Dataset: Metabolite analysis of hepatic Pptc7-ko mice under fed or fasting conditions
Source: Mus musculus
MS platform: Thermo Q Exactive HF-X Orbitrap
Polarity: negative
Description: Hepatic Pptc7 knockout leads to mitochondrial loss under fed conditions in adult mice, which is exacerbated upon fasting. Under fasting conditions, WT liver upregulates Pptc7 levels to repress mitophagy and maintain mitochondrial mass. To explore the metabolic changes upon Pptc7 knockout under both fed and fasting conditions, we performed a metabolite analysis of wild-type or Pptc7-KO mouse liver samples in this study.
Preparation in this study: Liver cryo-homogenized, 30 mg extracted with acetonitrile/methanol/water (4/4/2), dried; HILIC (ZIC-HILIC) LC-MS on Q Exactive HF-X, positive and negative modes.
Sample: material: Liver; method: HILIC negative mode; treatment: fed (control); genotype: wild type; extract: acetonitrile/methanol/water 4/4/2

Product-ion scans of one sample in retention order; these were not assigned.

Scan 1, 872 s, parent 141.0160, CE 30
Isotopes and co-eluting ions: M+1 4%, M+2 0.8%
59.013:999|62.912:96|69.893:111|75.985:106|86.025:95|91.907:105|92.914:108

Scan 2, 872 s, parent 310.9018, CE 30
232.924:24|274.881:999|292.891:567

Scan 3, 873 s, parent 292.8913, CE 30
232.924:163|274.881:999|292.891:265

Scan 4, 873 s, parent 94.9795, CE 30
76.969:999|94.980:266

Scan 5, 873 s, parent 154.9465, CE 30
59.013:999|136.936:34|154.946:323

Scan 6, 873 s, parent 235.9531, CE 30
61.987:999|217.909:38

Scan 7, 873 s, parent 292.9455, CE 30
232.924:164|274.881:999

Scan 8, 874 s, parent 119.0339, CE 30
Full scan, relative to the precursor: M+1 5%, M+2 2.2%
51.663:983|51.909:835|63.924:907|65.497:967|70.545:988|71.195:993|84.455:999|85.107:779|87.847:987|95.694:924
115.526:959

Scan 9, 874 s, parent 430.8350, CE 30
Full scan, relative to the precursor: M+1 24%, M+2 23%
412.825:999

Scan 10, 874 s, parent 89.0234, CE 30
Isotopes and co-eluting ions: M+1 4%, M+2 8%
50.228:10|60.383:10|69.940:10|71.013:27|76.113:10|77.763:10|89.023:999

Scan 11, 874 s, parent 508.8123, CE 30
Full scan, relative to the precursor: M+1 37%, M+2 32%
412.824:49|472.792:13|490.802:402|508.812:999

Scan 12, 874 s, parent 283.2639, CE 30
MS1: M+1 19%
201.025:9|283.264:999

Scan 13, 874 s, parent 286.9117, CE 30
232.924:999

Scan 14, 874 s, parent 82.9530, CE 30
66.958:36|82.953:999

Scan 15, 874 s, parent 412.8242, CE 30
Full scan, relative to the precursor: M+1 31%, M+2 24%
82.953:19|370.868:5|412.825:999

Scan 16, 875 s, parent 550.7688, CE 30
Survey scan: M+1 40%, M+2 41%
122.051:15|140.044:16|173.883:15|198.918:14|221.260:16|274.881:117|281.150:16|334.967:18|508.815:20|532.759:568
550.769:999

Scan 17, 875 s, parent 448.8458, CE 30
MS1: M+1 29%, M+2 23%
412.825:999

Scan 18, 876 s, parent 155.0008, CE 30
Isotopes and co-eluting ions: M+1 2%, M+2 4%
59.013:999|136.936:42

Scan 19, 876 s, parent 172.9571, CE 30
154.946:999|172.957:135

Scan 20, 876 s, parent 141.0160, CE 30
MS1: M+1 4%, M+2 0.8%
59.013:999|79.035:91|84.920:76|86.868:75|94.890:92|118.873:69

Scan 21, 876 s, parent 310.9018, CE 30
232.924:29|274.881:999|292.891:556

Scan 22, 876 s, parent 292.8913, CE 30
232.924:156|274.881:999|292.891:245

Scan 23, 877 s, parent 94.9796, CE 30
76.969:999|94.980:271

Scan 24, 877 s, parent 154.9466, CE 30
59.013:999|136.936:37|154.946:346

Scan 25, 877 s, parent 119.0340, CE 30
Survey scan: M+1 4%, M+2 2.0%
53.256:905|57.607:939|78.942:953|107.279:912|109.353:980|110.543:999

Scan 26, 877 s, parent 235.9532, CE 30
61.987:999|217.909:41

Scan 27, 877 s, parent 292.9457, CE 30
232.924:172|274.881:999

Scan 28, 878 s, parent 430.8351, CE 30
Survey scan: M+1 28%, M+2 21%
412.825:999

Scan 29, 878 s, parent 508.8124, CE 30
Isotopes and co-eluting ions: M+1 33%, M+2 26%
412.824:47|490.802:430|508.813:999

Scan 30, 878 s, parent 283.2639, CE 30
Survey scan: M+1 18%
201.025:8|283.264:999

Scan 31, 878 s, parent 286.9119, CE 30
232.924:999

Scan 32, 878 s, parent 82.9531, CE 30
66.958:35|82.953:999

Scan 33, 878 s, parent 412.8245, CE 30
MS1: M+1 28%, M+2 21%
82.953:19|370.868:5|412.825:999

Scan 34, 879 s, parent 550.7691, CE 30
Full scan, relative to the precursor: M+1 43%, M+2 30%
63.923:11|90.076:13|120.095:12|169.068:13|172.196:15|231.794:14|273.869:16|274.881:134|319.719:15|342.670:15
415.821:20|508.813:40|532.758:523|550.769:999

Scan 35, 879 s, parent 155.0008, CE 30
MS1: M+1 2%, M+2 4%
59.013:999|136.936:30

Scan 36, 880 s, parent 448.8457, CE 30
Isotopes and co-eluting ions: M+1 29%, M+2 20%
370.868:21|412.825:999

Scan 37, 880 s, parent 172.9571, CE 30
154.946:999|172.957:136

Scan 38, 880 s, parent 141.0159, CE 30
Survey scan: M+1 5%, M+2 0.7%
59.013:999|61.460:91|61.555:88|70.299:101|114.019:93|114.139:89

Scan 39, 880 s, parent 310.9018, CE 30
232.924:23|274.881:999|292.891:574

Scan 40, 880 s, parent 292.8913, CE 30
232.924:164|274.881:999|292.891:260

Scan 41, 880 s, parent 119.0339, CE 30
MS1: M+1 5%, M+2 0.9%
53.968:743|56.201:806|77.512:999|80.605:694|94.029:776|100.754:672|105.703:669|109.537:693

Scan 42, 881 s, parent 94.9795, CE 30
76.969:999|94.980:268

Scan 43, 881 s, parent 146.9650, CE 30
52.248:53|53.424:55|61.987:999|63.667:56|64.195:58|67.059:52|71.591:56|95.987:53|96.315:50|103.810:60
125.290:55

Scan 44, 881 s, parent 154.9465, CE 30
58.983:23|59.013:999|136.936:40|154.947:350

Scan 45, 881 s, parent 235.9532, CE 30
61.987:999|217.909:41

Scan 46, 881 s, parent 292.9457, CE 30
232.924:170|274.881:999

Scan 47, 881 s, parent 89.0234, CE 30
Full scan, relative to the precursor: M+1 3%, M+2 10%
71.013:16|87.008:18|89.023:999

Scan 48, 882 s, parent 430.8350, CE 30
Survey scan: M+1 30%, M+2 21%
412.825:999

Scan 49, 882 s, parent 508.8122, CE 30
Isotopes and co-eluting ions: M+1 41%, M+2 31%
227.131:12|412.824:52|490.802:403|508.812:999

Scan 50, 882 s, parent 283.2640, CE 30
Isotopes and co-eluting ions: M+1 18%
201.025:7|283.264:999

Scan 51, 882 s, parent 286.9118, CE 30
232.924:999

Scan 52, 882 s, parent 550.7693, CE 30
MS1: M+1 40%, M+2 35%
66.980:16|85.957:15|169.195:16|227.925:36|274.881:138|401.941:16|508.809:36|532.758:587|550.769:999

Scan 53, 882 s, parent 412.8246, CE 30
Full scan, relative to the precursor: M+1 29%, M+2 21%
82.953:17|370.868:5|412.825:999

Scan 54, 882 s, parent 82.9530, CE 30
66.958:36|82.953:999

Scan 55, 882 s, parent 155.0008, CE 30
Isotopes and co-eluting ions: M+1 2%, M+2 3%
58.983:25|59.013:999|136.936:39

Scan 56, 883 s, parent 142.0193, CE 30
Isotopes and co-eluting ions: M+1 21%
56.913:178|59.013:999|60.016:758|62.907:153|80.991:175|85.882:158

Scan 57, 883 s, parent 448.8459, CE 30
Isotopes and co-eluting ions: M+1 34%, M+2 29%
412.825:999

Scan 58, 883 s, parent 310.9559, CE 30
232.924:25|274.881:999|292.891:579

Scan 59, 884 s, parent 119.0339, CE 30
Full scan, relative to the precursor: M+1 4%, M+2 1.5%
61.987:999|71.104:717|74.063:724|114.919:686|116.157:766

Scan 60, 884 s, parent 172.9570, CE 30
154.946:999|172.957:129

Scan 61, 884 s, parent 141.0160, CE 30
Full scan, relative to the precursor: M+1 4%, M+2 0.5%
53.952:94|59.013:999|93.870:130

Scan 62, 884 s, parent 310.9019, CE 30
274.881:999|292.891:579

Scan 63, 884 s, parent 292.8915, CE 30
232.924:178|274.881:999|292.891:244
